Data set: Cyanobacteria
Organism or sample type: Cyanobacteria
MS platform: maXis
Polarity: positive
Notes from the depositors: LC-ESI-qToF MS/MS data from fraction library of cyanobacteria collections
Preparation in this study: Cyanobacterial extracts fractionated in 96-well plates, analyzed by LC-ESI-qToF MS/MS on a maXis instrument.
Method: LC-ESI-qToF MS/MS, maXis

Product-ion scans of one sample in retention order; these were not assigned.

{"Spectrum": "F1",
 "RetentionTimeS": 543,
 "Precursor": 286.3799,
 "msms": {"90.9811": 32,"130.9414": 33,"184.8829": 34,"217.9217": 38,"226.2485": 34,"240.9148": 32,"247.8925": 36,"266.2448": 33,"269.3089": 38,"284.2931": 999}}

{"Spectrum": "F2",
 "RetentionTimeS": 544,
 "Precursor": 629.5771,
 "msms": {"133.0860": 699,"158.9659": 911,"226.9524": 999,"226.9764": 500,"288.9210": 512,"291.1642": 562,"354.8912": 500,"434.0915": 574,"443.2539": 562,"500.2478": 587}}

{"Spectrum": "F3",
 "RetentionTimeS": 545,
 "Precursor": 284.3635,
 "msms": {"102.0894": 999,"109.1005": 922,"121.0992": 864,"176.9342": 864,"186.1840": 864,"207.0394": 903,"221.0113": 941,"224.1463": 884,"231.1780": 979,"279.9037": 979}}

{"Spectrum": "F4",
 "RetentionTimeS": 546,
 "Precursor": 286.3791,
 "msms": {"135.0561": 121,"135.9038": 93,"178.9942": 108,"179.9219": 99,"214.9183": 112,"220.9358": 97,"239.9738": 97,"256.1183": 97,"268.2971": 102,"284.2923": 999}}

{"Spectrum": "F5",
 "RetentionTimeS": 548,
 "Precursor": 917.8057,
 "msms": {"226.9456": 668,"501.1247": 360,"511.8999": 404,"545.9681": 353,"559.2451": 397,"591.2601": 999,"592.2385": 345,"677.9791": 330,"746.7666": 360,"915.5984": 617}}

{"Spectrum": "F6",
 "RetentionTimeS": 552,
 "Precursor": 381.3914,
 "msms": {"100.0788": 470,"107.9704": 636,"109.1011": 999,"127.1105": 480,"226.9461": 626,"235.1260": 519,"239.2372": 431,"363.1669": 626,"365.3469": 470,"379.2417": 431}}

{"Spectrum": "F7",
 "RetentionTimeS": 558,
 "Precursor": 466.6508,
 "msms": {"186.0966": 868,"226.9518": 802,"236.9800": 819,"243.3014": 884,"271.2580": 835,"290.0982": 868,"332.9503": 819,"388.8303": 999,"398.9006": 901,"402.7971": 868}}

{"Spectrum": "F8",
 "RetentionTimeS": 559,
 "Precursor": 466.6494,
 "msms": {"173.0795": 999,"181.2340": 781,"242.2840": 672,"244.3015": 963,"264.9670": 454,"270.3128": 726,"425.1230": 636,"460.4613": 672,"463.4938": 854,"464.5226": 654}}

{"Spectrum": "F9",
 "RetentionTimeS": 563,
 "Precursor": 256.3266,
 "msms": {"63.0289": 696,"188.1945": 757,"197.8506": 666,"203.1081": 999,"213.9171": 651,"217.8907": 651,"231.0581": 863,"254.0758": 636,"254.1678": 636,"254.2376": 711}}

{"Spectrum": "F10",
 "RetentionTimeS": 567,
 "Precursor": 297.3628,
 "msms": {"95.0896": 89,"109.1017": 67,"125.0915": 65,"125.8628": 73,"178.9849": 71,"226.2379": 70,"238.2458": 68,"256.2617": 999,"257.2639": 270,"258.2673": 120}}

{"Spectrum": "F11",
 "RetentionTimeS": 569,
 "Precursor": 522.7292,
 "msms": {"152.1106": 662,"220.9326": 590,"252.8783": 927,"270.3073": 903,"288.9354": 722,"406.8630": 566,"413.1892": 554,"430.9100": 999,"479.2486": 542,"479.9760": 747}}

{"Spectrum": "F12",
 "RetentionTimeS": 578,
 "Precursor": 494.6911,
 "msms": {"203.1504": 250,"219.1760": 361,"226.9486": 999,"287.1451": 305,"288.8505": 305,"288.9217": 561,"362.9250": 294,"421.0363": 344,"455.1372": 300,"492.5493": 333}}

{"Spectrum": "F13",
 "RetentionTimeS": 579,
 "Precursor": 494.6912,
 "msms": {"219.1714": 300,"226.9536": 999,"288.9203": 723,"294.9410": 613,"318.7932": 300,"362.9270": 509,"381.3038": 319,"424.8866": 294,"492.2737": 355,"492.5470": 851}}

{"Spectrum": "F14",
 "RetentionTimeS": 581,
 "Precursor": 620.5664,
 "msms": {"133.9796": 626,"158.9598": 878,"180.0727": 582,"380.7874": 483,"564.0172": 483,"610.0081": 516,"611.8723": 483,"617.4324": 999,"617.4812": 637,"618.4349": 889}}

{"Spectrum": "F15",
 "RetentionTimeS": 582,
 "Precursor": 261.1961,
 "msms": {"104.0666": 420,"132.1361": 355,"137.9636": 355,"146.0415": 495,"178.9872": 364,"195.1308": 476,"258.2777": 355,"259.1187": 458,"259.1648": 383,"259.2823": 999}}

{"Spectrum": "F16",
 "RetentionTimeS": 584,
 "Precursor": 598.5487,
 "msms": {"155.0915": 358,"226.9485": 833,"263.1562": 358,"362.9214": 448,"430.9066": 345,"587.9297": 386,"588.4197": 462,"595.9172": 999,"596.4124": 847,"596.9871": 365}}

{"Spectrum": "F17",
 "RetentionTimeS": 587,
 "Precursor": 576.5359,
 "msms": {"226.9470": 678,"239.9723": 514,"281.2849": 541,"301.2235": 587,"306.8945": 504,"371.1563": 532,"565.4055": 587,"573.9143": 880,"574.4020": 981,"574.4098": 999}}

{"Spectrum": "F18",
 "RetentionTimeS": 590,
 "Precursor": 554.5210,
 "msms": {"150.9354": 640,"371.2325": 640,"424.4273": 866,"519.3364": 560,"522.5656": 666,"543.3613": 546,"551.4203": 560,"551.8923": 999,"552.2878": 573,"552.3833": 586}}

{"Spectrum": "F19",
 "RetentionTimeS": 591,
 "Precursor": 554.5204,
 "msms": {"215.1527": 805,"221.1364": 752,"417.2474": 701,"418.2912": 701,"492.5481": 921,"524.3582": 688,"551.3568": 999,"551.8856": 805,"552.3640": 896,"552.5972": 896}}

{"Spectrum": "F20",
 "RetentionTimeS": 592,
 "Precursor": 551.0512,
 "msms": {"191.1460": 705,"240.2644": 647,"243.1818": 661,"262.9211": 647,"298.1634": 838,"417.7297": 926,"423.2670": 661,"492.5666": 999,"543.3601": 676,"543.8918": 749}}

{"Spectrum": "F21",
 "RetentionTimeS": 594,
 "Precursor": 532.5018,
 "msms": {"158.9645": 432,"226.9486": 999,"263.1304": 531,"268.1150": 441,"358.7768": 513,"397.8911": 432,"408.7987": 486,"499.3236": 495,"530.3792": 459,"530.5247": 585}}

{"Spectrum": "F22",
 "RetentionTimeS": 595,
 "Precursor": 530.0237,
 "msms": {"226.9455": 772,"232.1323": 679,"242.9362": 719,"454.1967": 612,"475.2797": 826,"513.4556": 559,"521.3525": 706,"522.8682": 559,"527.3826": 666,"527.4192": 999}}

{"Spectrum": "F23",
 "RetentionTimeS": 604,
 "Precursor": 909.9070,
 "msms": {"158.9615": 265,"226.9483": 999,"498.8979": 433,"531.2458": 203,"566.8856": 280,"573.1428": 239,"634.8792": 186,"702.8750": 221,"704.8738": 198,"770.8437": 230}}

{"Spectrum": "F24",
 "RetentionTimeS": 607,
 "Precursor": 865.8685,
 "msms": {"226.9483": 999,"252.8744": 302,"293.2220": 219,"294.9438": 239,"307.9767": 219,"362.9306": 207,"430.9069": 270,"465.2118": 251,"755.7617": 195,"864.0870": 235}}

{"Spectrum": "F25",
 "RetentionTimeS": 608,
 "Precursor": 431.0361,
 "msms": {"158.9639": 297,"162.9793": 70,"176.0712": 56,"184.8875": 57,"226.9502": 999,"228.9572": 117,"292.9049": 61,"320.8604": 87,"339.2539": 51,"347.1760": 54}}

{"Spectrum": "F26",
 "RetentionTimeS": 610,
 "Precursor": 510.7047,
 "msms": {"226.9466": 144,"254.2803": 284,"270.3222": 130,"282.3131": 186,"283.3199": 122,"306.8961": 159,"441.2844": 122,"482.8042": 122,"507.2975": 179,"508.5768": 999}}

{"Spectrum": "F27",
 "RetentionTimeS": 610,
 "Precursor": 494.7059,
 "msms": {"168.0945": 604,"226.9511": 999,"240.1561": 494,"243.2808": 439,"270.2895": 439,"288.9169": 736,"290.9057": 538,"293.2420": 461,"311.0571": 439,"360.9090": 428}}

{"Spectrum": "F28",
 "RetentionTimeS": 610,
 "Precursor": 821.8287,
 "msms": {"132.9848": 452,"158.9626": 396,"224.8416": 462,"226.9506": 999,"252.8709": 396,"430.9081": 660,"442.8759": 471,"535.8779": 547,"616.7665": 415,"819.6237": 443}}

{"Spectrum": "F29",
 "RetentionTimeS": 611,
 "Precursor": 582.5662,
 "msms": {"272.1908": 666,"389.8545": 625,"412.9960": 708,"446.8789": 930,"515.8899": 708,"537.9262": 736,"553.0350": 999,"561.4903": 874,"579.1871": 930,"580.4269": 666}}

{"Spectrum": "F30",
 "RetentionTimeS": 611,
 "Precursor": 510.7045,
 "msms": {"63.9563": 133,"240.2676": 127,"254.2831": 208,"306.8906": 189,"340.1493": 152,"379.3067": 127,"492.5487": 284,"507.3034": 192,"507.3387": 130,"508.5792": 999}}

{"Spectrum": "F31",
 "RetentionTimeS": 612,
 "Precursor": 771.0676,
 "msms": {"226.9506": 999,"227.9582": 135,"362.9213": 123,"430.9160": 368,"447.2343": 110,"498.9009": 282,"499.8968": 98,"566.8961": 187,"594.7733": 102,"634.8792": 127}}

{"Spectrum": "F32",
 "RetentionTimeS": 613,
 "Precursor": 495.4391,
 "msms": {"107.9649": 91,"158.9636": 148,"219.0940": 98,"226.9515": 999,"294.9342": 109,"362.9217": 91,"471.7956": 91,"492.5464": 204,"493.0030": 104,"493.5466": 98}}

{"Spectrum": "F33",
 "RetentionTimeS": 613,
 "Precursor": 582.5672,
 "msms": {"237.2179": 586,"243.1730": 653,"306.8853": 600,"309.8940": 692,"319.2038": 600,"362.9225": 999,"447.9016": 972,"449.0630": 573,"551.3383": 773,"579.9496": 759}}

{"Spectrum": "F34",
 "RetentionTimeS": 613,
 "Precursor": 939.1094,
 "msms": {"226.9482": 391,"466.5343": 999,"467.5378": 405,"468.5506": 150,"537.2227": 281,"538.2283": 195,"569.2459": 130,"613.2463": 161,"614.2534": 124,"937.5789": 500}}

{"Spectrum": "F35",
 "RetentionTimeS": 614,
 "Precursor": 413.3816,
 "msms": {"109.0969": 477,"129.9849": 389,"197.9214": 318,"335.2574": 336,"371.1595": 910,"393.3665": 539,"410.4331": 362,"410.4687": 999,"411.3730": 424,"411.4766": 734}}

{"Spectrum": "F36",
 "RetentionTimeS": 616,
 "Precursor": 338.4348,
 "msms": {"93.0704": 272,"114.0892": 524,"125.1010": 356,"147.1176": 267,"156.1386": 396,"167.1422": 465,"254.2437": 396,"303.3061": 539,"321.3195": 999,"322.3162": 594}}

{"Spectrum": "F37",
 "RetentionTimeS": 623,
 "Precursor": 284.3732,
 "msms": {"181.7809": 740,"211.9139": 758,"233.1530": 851,"235.2390": 907,"239.1279": 999,"274.9458": 703}}

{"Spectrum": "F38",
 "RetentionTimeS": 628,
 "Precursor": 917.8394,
 "msms": {"477.2770": 330,"531.2332": 326,"565.2404": 366,"580.2656": 299,"591.2585": 664,"592.2637": 999,"636.3273": 312,"637.3017": 388,"799.5456": 339,"915.6047": 816}}

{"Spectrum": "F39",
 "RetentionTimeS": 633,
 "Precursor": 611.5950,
 "msms": {"185.1310": 999,"226.9417": 929,"330.7286": 515,"385.2282": 545,"510.5540": 636,"511.5602": 788,"571.4028": 515,"576.8765": 545,"582.9047": 575,"604.3674": 535}}

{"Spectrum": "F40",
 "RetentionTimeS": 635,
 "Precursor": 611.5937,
 "msms": {"174.9406": 548,"200.9492": 558,"226.9473": 558,"282.9752": 537,"289.2525": 548,"313.2058": 602,"472.9032": 816,"510.5640": 999,"545.3965": 580,"609.4478": 558}}

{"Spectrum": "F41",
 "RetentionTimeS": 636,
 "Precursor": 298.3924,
 "msms": {"128.0725": 217,"184.8866": 999,"185.8892": 233,"223.2042": 590,"228.9578": 259,"240.9006": 259,"241.1323": 238,"252.8791": 342,"283.1721": 233,"296.2931": 678}}

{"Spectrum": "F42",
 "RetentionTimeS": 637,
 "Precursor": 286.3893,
 "msms": {"105.0897": 63,"140.9184": 69,"193.1216": 86,"194.9233": 74,"206.9610": 69,"226.9492": 93,"243.1731": 71,"266.2783": 79,"273.7003": 79,"284.2924": 999}}

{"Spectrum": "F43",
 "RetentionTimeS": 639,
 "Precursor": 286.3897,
 "msms": {"158.9586": 91,"159.0865": 81,"160.1273": 83,"220.9398": 87,"226.9515": 156,"233.1477": 107,"247.1243": 97,"284.1444": 113,"284.2939": 999,"284.3347": 87}}

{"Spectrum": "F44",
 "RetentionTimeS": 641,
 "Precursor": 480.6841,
 "msms": {"135.1189": 561,"166.9595": 575,"251.0308": 589,"254.2792": 944,"255.2892": 561,"256.2917": 712,"290.8937": 753,"356.9223": 630,"442.3023": 999,"449.3887": 698}}

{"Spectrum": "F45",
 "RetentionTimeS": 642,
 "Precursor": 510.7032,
 "msms": {"158.9644": 175,"226.9530": 138,"254.2809": 223,"282.3127": 130,"287.3112": 113,"306.8944": 200,"441.2898": 211,"493.5542": 182,"507.3349": 116,"508.5823": 999}}

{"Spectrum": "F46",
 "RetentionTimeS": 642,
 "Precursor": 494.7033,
 "msms": {"158.9624": 347,"226.9490": 999,"242.2801": 233,"288.9329": 210,"301.1363": 228,"362.9269": 337,"453.4847": 374,"453.7931": 424,"486.4285": 283,"492.5471": 333}}

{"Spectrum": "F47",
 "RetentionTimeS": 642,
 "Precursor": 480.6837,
 "msms": {"127.9779": 787,"157.0945": 730,"226.9539": 999,"242.9155": 903,"269.2967": 865,"311.1423": 749,"343.2137": 884,"366.4163": 999,"370.9554": 941,"442.2954": 807}}

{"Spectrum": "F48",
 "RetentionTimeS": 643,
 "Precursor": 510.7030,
 "msms": {"226.9476": 123,"282.3137": 171,"286.3075": 162,"306.8917": 307,"308.8911": 126,"374.8709": 135,"441.3013": 131,"492.5451": 213,"508.3340": 109,"508.5826": 999}}

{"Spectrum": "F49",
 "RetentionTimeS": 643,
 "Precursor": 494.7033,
 "msms": {"135.1116": 282,"156.9822": 233,"226.9508": 999,"240.2740": 233,"280.8704": 251,"327.2638": 206,"362.9181": 376,"443.3001": 224,"452.4794": 278,"492.5542": 435}}

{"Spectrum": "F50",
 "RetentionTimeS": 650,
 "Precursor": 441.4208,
 "msms": {"195.1287": 90,"226.9459": 83,"253.8853": 78,"256.2625": 81,"321.3225": 81,"371.1583": 178,"373.1563": 92,"438.5050": 999,"439.1538": 93,"439.5075": 761}}

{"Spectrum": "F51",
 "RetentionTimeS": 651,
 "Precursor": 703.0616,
 "msms": {"158.9646": 429,"226.9488": 999,"295.9445": 152,"362.9247": 473,"430.9131": 764,"431.9141": 199,"498.8988": 247,"566.8908": 192,"567.8839": 148,"701.3818": 125}}

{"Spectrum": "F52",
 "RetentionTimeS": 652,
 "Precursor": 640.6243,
 "msms": {"226.9530": 999,"299.2156": 639,"362.9258": 669,"371.1621": 649,"430.9143": 629,"439.1521": 649,"606.9012": 639,"611.4247": 789,"637.4296": 619,"637.9650": 849}}

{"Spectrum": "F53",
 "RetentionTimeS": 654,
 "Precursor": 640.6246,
 "msms": {"214.1503": 889,"268.9703": 905,"284.0812": 827,"371.1663": 780,"483.5275": 702,"540.6857": 686,"574.3420": 702,"575.0719": 999,"637.3954": 749,"638.4650": 749}}

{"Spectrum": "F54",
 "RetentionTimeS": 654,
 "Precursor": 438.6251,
 "msms": {"214.2539": 588,"226.9389": 214,"230.9827": 343,"234.2878": 245,"235.1292": 233,"242.2801": 214,"273.2098": 245,"310.8230": 227,"371.1587": 999,"436.1733": 245}}

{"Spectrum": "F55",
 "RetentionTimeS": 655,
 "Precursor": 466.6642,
 "msms": {"174.9488": 447,"226.9472": 999,"228.9730": 495,"242.2814": 657,"306.8994": 428,"443.7276": 495,"462.1493": 438,"463.1765": 428,"464.2539": 428,"464.3039": 476}}

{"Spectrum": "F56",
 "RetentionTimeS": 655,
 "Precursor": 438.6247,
 "msms": {"214.2481": 999,"242.2798": 336,"251.1345": 359,"253.8921": 351,"265.9698": 336,"371.1818": 519,"371.2661": 328,"406.7162": 381,"420.7159": 480,"436.4852": 343}}

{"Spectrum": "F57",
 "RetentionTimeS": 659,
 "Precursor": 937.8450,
 "msms": {"226.9497": 585,"362.9263": 192,"522.5929": 223,"537.2266": 999,"538.2271": 370,"613.2414": 377,"614.2472": 310,"634.8759": 174,"659.2816": 455,"660.2881": 262}}

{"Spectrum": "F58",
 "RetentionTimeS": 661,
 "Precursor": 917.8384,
 "msms": {"226.9505": 439,"503.2460": 311,"531.2365": 214,"565.2428": 502,"579.2571": 324,"591.2590": 376,"592.2612": 219,"607.2543": 320,"639.2823": 342,"915.6027": 999}}

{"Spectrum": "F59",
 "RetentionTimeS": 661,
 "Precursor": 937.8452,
 "msms": {"226.9480": 999,"430.9136": 273,"537.2261": 958,"538.2330": 712,"581.2064": 219,"613.2413": 888,"614.2422": 863,"634.8809": 215,"659.2877": 762,"660.2872": 246}}

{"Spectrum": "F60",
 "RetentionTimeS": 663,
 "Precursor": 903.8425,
 "msms": {"226.9519": 999,"294.9399": 134,"362.9281": 203,"430.9117": 293,"498.9045": 256,"564.2516": 157,"634.8834": 149,"702.8635": 205,"770.8458": 170,"839.4934": 178}}

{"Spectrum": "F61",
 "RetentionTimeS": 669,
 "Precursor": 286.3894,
 "msms": {"117.9580": 131,"137.1483": 131,"216.1446": 170,"219.9114": 153,"233.9020": 160,"243.0932": 163,"245.1639": 147,"245.8779": 134,"284.2948": 999,"284.3233": 131}}

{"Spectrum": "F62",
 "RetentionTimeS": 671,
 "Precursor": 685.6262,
 "msms": {"158.9609": 364,"158.9860": 225,"200.9568": 230,"226.9506": 746,"290.2457": 249,"337.0708": 258,"447.8983": 267,"453.0067": 225,"531.6970": 253,"683.4316": 999}}

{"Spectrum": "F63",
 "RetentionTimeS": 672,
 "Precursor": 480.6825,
 "msms": {"157.1173": 322,"243.2884": 253,"254.2761": 308,"268.2990": 267,"278.0967": 369,"341.0392": 301,"416.1699": 280,"441.2925": 999,"449.0809": 274,"478.2796": 328}}

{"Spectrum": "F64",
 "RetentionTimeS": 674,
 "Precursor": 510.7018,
 "msms": {"240.2966": 92,"254.2831": 249,"282.3119": 245,"283.3168": 101,"306.8958": 115,"474.3258": 97,"492.5497": 214,"493.5518": 212,"508.5473": 618,"508.5805": 999}}

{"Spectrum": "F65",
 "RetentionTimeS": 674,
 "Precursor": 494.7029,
 "msms": {"162.9931": 170,"226.9509": 999,"233.8017": 196,"270.3123": 363,"271.3327": 189,"276.0105": 185,"311.8249": 174,"326.8766": 178,"357.1486": 285,"362.9221": 318}}

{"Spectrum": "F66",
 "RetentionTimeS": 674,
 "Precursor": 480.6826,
 "msms": {"227.9571": 506,"228.2637": 493,"229.2268": 555,"230.2402": 531,"254.2828": 456,"296.3293": 543,"343.2409": 617,"381.6570": 481,"411.1231": 506,"441.3000": 999}}

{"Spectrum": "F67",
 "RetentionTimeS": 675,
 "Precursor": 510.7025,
 "msms": {"240.2593": 76,"254.2818": 215,"256.2568": 79,"258.2801": 133,"282.3133": 94,"338.3693": 79,"492.5501": 86,"493.5477": 100,"508.5482": 601,"508.5807": 999}}

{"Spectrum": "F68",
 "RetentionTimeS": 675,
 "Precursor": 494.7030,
 "msms": {"158.9623": 278,"226.9505": 999,"268.2991": 209,"270.3122": 334,"336.7789": 205,"362.9275": 262,"455.3158": 330,"456.3209": 189,"458.3721": 217,"492.5505": 362}}

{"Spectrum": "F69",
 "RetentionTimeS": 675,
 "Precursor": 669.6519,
 "msms": {"174.1578": 108,"226.9493": 999,"362.9265": 298,"394.8104": 104,"430.9158": 242,"435.9790": 110,"498.9018": 171,"566.8839": 138,"640.4573": 128,"666.5167": 106}}

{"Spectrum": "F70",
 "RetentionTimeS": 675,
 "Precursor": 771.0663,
 "msms": {"158.9641": 181,"226.9509": 999,"227.9547": 139,"362.9263": 142,"430.9113": 239,"438.1923": 80,"498.9028": 305,"566.8874": 222,"634.8770": 99,"635.8778": 74}}

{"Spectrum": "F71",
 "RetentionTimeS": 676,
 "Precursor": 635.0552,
 "msms": {"158.9623": 582,"226.9496": 999,"362.9247": 853,"430.9093": 535,"431.9152": 126,"498.8923": 149,"566.8821": 176,"631.5648": 126,"633.4078": 264,"633.4641": 149}}

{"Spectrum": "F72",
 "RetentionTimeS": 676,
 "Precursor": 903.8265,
 "msms": {"158.9640": 238,"226.9492": 999,"362.9230": 238,"430.9145": 370,"531.2369": 162,"566.8958": 176,"591.2583": 464,"622.2750": 152,"634.8731": 188,"901.5729": 254}}

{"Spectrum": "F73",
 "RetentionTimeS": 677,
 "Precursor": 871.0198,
 "msms": {"158.9608": 158,"226.9484": 999,"362.9204": 174,"533.2513": 185,"534.2590": 183,"566.8881": 290,"592.2744": 203,"593.2731": 270,"596.2927": 162,"597.3026": 288}}

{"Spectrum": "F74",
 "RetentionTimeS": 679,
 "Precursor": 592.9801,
 "msms": {"252.8716": 145,"388.8515": 123,"441.2151": 231,"456.8199": 119,"497.2773": 999,"498.2798": 534,"538.2990": 139,"553.3375": 233,"589.3871": 132,"591.3890": 114}}

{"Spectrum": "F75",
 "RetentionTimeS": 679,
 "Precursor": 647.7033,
 "msms": {"222.1562": 102,"235.1284": 70,"263.1609": 999,"264.1646": 171,"304.2722": 67,"319.2221": 121,"320.2305": 76,"321.2390": 122,"503.4399": 62,"601.5135": 78}}

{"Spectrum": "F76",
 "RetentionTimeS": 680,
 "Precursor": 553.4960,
 "msms": {"441.2121": 165,"492.5440": 63,"497.2785": 999,"498.2802": 372,"499.2849": 92,"550.6312": 145,"550.7085": 60,"551.3536": 65,"551.5551": 84,"551.6357": 73}}

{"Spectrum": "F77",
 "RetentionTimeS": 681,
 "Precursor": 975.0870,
 "msms": {"226.9500": 999,"227.9525": 158,"362.9251": 307,"430.9131": 539,"566.8808": 312,"702.8603": 378,"703.8596": 163,"770.8446": 209,"838.8417": 458,"906.8174": 190}}

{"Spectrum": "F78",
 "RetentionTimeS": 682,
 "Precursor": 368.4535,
 "msms": {"142.1255": 98,"252.8731": 183,"282.3144": 999,"283.2767": 111,"283.3159": 302,"308.3341": 242,"312.3180": 111,"326.3416": 819,"327.3452": 123,"350.1680": 104}}

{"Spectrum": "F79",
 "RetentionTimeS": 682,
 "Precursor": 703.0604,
 "msms": {"158.9612": 310,"226.9509": 999,"362.9277": 184,"430.9106": 582,"431.9238": 150,"498.9014": 132,"566.8876": 228,"669.4808": 107,"701.3961": 113,"701.5104": 122}}

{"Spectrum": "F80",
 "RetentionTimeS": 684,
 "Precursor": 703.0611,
 "msms": {"158.9625": 253,"226.9496": 616,"362.9266": 401,"430.9111": 999,"431.9137": 129,"498.9009": 263,"566.8824": 214,"669.4595": 115,"669.9579": 94,"699.4880": 110}}

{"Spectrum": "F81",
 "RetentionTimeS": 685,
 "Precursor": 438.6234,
 "msms": {"158.9636": 326,"186.2163": 312,"216.9204": 354,"233.1446": 305,"234.8950": 298,"286.3133": 312,"304.9406": 396,"360.3254": 298,"369.2299": 305,"371.1566": 999}}

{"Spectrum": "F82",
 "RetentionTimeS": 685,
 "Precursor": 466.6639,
 "msms": {"199.0936": 679,"219.0916": 586,"226.9506": 692,"242.2808": 573,"264.9265": 666,"265.9585": 932,"294.9330": 999,"329.1611": 586,"397.2397": 639,"464.1374": 600}}

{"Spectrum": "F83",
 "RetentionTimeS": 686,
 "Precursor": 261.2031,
 "msms": {"178.9830": 608,"223.0414": 738,"247.1305": 709,"259.0777": 434,"259.1062": 999,"259.2824": 623}}

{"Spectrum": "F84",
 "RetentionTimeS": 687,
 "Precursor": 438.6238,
 "msms": {"137.1272": 591,"201.0752": 648,"242.2838": 704,"284.2947": 690,"342.2274": 605,"360.0686": 549,"371.1656": 999,"390.1704": 605,"399.2751": 549,"433.8001": 605}}

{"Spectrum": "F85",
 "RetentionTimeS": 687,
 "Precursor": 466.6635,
 "msms": {"152.1512": 522,"191.1251": 522,"216.0888": 444,"226.9542": 999,"242.2791": 488,"399.2473": 466,"428.2399": 477,"463.2675": 444,"464.2768": 533,"464.5097": 455}}

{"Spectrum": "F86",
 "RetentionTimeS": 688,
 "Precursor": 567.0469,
 "msms": {"158.9622": 159,"226.9498": 999,"227.9515": 80,"282.3136": 76,"294.9376": 199,"362.9260": 867,"363.9317": 79,"430.9142": 341,"431.9183": 94,"564.5957": 87}}

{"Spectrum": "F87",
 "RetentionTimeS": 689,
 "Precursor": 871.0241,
 "msms": {"226.9500": 999,"362.9290": 224,"430.9141": 294,"566.8824": 247,"593.2704": 228,"595.2877": 169,"596.2952": 413,"597.3073": 312,"598.3117": 193,"634.8742": 175}}

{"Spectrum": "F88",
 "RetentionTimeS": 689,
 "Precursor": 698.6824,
 "msms": {"158.9637": 433,"226.9494": 999,"333.2748": 104,"346.2859": 113,"362.9306": 324,"430.9138": 617,"498.8982": 255,"566.8876": 309,"634.8732": 118,"669.4590": 127}}

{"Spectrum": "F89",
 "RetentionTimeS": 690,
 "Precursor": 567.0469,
 "msms": {"158.9631": 432,"226.9504": 999,"265.9605": 95,"294.9348": 141,"362.9260": 615,"363.9228": 116,"430.9131": 424,"520.5874": 114,"521.5776": 74,"548.5953": 71}}

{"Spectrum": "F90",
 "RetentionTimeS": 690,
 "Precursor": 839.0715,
 "msms": {"158.9621": 309,"226.9500": 999,"294.9360": 184,"362.9265": 297,"430.9093": 246,"566.8860": 375,"634.8818": 178,"702.8624": 339,"770.8517": 183,"837.5493": 289}}

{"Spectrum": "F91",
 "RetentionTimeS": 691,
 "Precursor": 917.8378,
 "msms": {"577.2775": 531,"579.2592": 999,"580.2649": 314,"591.2590": 484,"592.2576": 411,"607.2524": 316,"637.2990": 520,"638.3032": 375,"639.2835": 667,"915.5982": 953}}

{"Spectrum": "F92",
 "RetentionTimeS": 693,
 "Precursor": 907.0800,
 "msms": {"226.9491": 999,"362.9256": 297,"430.9152": 194,"498.8979": 200,"634.8729": 277,"702.8660": 187,"770.8556": 147,"884.5269": 174,"902.5467": 152,"903.5795": 180}}

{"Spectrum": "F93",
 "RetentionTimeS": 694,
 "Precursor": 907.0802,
 "msms": {"158.9609": 297,"226.9499": 999,"430.9131": 255,"498.8977": 295,"532.2479": 213,"566.8894": 215,"587.2651": 215,"634.8762": 232,"702.8706": 312,"770.8581": 299}}

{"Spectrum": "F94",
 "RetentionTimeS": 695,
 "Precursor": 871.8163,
 "msms": {"226.9502": 888,"430.9170": 515,"535.2332": 433,"566.8860": 401,"592.2635": 455,"593.2701": 606,"596.2985": 509,"597.3074": 999,"598.3078": 416,"702.8814": 259}}

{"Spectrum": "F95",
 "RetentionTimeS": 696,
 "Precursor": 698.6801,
 "msms": {"226.9497": 999,"252.8718": 263,"283.9739": 195,"362.9237": 271,"430.9129": 625,"498.9017": 247,"558.8490": 195,"566.8940": 637,"695.9982": 223,"696.6637": 235}}

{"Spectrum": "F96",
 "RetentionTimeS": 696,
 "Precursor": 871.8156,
 "msms": {"226.9488": 999,"430.9099": 280,"498.8994": 307,"566.8817": 251,"592.2635": 276,"593.2819": 326,"596.2974": 442,"597.3003": 920,"598.3111": 257,"702.8584": 174}}

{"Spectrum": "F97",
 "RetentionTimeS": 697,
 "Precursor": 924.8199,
 "msms": {"226.9469": 280,"362.9219": 255,"430.9104": 196,"537.2249": 999,"565.2466": 154,"613.2430": 244,"625.2163": 147,"645.2709": 214,"646.2687": 214,"922.0039": 421}}

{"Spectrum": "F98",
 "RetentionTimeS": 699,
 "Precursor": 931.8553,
 "msms": {"537.2277": 372,"565.2438": 571,"566.2458": 379,"566.2855": 336,"593.2761": 584,"607.2518": 486,"613.2464": 290,"653.2974": 304,"659.2845": 999,"885.5598": 303}}

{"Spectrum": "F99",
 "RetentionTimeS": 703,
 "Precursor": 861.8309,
 "msms": {"226.9510": 582,"320.8641": 367,"494.5733": 399,"519.2408": 278,"536.2342": 296,"568.2662": 381,"582.2812": 923,"583.2860": 999,"584.2903": 573,"587.2233": 305}}

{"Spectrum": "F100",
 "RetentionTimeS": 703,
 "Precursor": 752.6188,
 "msms": {"226.9498": 219,"362.9315": 118,"693.3425": 134,"702.8718": 88,"709.3806": 999,"710.3835": 650,"711.3787": 838,"712.3803": 192,"713.3762": 191,"749.4971": 94}}
